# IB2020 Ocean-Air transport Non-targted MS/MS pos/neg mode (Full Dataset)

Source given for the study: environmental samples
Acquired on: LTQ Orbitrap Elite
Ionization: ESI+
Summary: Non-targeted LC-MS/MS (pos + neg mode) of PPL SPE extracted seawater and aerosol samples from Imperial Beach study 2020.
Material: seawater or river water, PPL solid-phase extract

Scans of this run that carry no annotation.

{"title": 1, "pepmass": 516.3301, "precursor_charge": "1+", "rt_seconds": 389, "data": [[98.9739,1.5],[149.0948,1.3],[170.1163,1.3],[186.1116,3.2],[195.0987,1.5],[248.1629,3.7],[266.1734,15.9],[273.1837,2.5],[304.2249,1.3],[356.8499,1.6],[416.2755,2.6],[450.5150,1.5],[466.1378,3.0],[470.6600,1.5],[480.2383,1.5],[491.9847,1.4],[498.3181,43.8],[516.3242,100.0]]}

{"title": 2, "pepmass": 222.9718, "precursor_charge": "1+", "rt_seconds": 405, "data": [[95.0596,2.1],[96.0674,22.0],[163.1108,0.7],[193.0635,0.8],[195.1152,0.7],[203.0480,1.5],[205.1198,0.7],[211.0536,0.5],[217.0637,2.4],[222.9714,100.0]]}

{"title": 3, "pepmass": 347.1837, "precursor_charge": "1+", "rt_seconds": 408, "data": [[227.1417,3.8],[231.1359,3.6],[241.1210,3.5],[255.1363,3.7],[255.1726,3.3],[269.1518,4.7],[273.1464,3.6],[283.1671,6.1],[287.1256,5.0],[287.1619,6.8],[301.1419,4.5],[301.1772,12.7],[311.1616,5.6],[315.1562,3.8],[329.1358,4.7],[329.1722,14.5],[329.2087,5.3],[347.1802,100.0]]}

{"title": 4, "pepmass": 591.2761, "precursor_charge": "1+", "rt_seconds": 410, "data": [[57.9547,5.0],[95.0490,4.9],[163.1112,6.1],[196.1328,6.1],[197.0954,5.6],[209.0792,9.5],[217.1194,5.9],[254.1429,4.8],[277.1041,11.4],[344.8020,5.8],[345.1670,5.6],[352.3145,4.9],[364.7174,5.2],[447.0594,5.2],[470.7996,5.0],[531.2525,17.6],[568.9316,4.9],[591.2753,100.0]]}

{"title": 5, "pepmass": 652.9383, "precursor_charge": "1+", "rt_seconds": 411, "data": [[86.0963,4.2],[124.8621,2.5],[126.0907,2.4],[149.9929,8.9],[168.0046,27.7],[180.0053,3.9],[182.8354,2.5],[218.0554,4.3],[236.0667,75.2],[245.9534,8.1],[285.2340,3.4],[363.0517,2.5],[372.2010,4.1],[372.8555,100.0],[389.8821,21.1],[415.8537,2.5],[496.2738,10.3],[621.3566,3.6]]}

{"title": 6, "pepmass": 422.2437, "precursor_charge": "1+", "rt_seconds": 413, "data": [[354.2417,2.5],[390.2171,100.0],[422.2456,22.5]]}

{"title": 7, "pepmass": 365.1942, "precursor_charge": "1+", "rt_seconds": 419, "data": [[121.1002,5.4],[125.0951,6.5],[135.0792,5.9],[137.0951,5.0],[173.0940,10.1],[255.1362,5.1],[259.1310,5.0],[259.1680,6.8],[273.1471,5.4],[287.1263,5.3],[301.1772,7.7],[305.1369,6.5],[305.1720,6.9],[329.1729,11.4],[333.1273,10.5],[333.1667,9.9],[347.1823,14.3],[365.1900,100.0]]}

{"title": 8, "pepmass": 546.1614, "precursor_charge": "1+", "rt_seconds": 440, "data": [[96.9838,3.0],[103.9725,3.6],[108.9826,4.0],[125.0041,3.1],[152.1086,3.6],[161.0725,3.6],[197.1747,3.5],[290.1101,3.7],[329.6860,3.3],[345.1537,3.5],[353.8640,3.5],[371.2061,3.5],[405.2036,10.2],[473.6969,3.5],[474.2081,7.6],[510.1827,50.9],[510.2953,6.2],[546.1584,100.0]]}

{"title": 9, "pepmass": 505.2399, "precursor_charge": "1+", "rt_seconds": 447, "data": [[91.8667,2.9],[129.0547,3.4],[133.1007,3.0],[135.1161,2.9],[147.1170,4.7],[149.1321,6.1],[153.0906,3.3],[207.1002,3.2],[219.1020,3.4],[221.0790,3.4],[221.1152,3.2],[240.2249,3.8],[389.1587,4.2],[433.2167,6.0],[469.2142,5.6],[473.1694,4.3],[487.2351,7.9],[505.2420,100.0]]}

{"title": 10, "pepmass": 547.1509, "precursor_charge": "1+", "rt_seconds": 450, "data": [[183.0612,4.3],[203.1029,11.2],[259.1650,12.6],[357.2381,5.6],[373.2331,8.7],[383.2144,2.7],[401.2273,23.7],[419.2376,100.0]]}

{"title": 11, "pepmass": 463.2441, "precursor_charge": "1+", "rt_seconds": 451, "data": [[95.0852,65.6],[107.0851,74.3],[119.0854,79.1],[133.1009,80.9],[135.0798,75.4],[135.1158,65.2],[145.1008,63.4],[147.1166,60.7],[153.0909,55.7],[159.1159,60.1],[163.0746,56.4],[177.1272,55.6],[197.1164,56.1],[205.1221,100.0],[293.1731,66.6],[335.1821,56.0],[419.2014,64.0],[445.3387,63.6]]}

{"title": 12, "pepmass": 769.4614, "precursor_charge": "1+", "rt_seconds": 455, "data": [[60.9117,1.0],[70.9977,1.1],[101.0848,1.0],[156.1017,2.0],[276.3117,1.0],[281.1337,1.0],[451.2090,1.0],[504.8567,1.0],[568.0164,1.0],[587.1472,1.0],[691.4271,9.1],[692.4224,3.0],[697.6707,1.1],[709.4374,45.2],[710.4406,10.5],[751.4357,3.4],[752.4459,1.2],[769.4580,100.0]]}
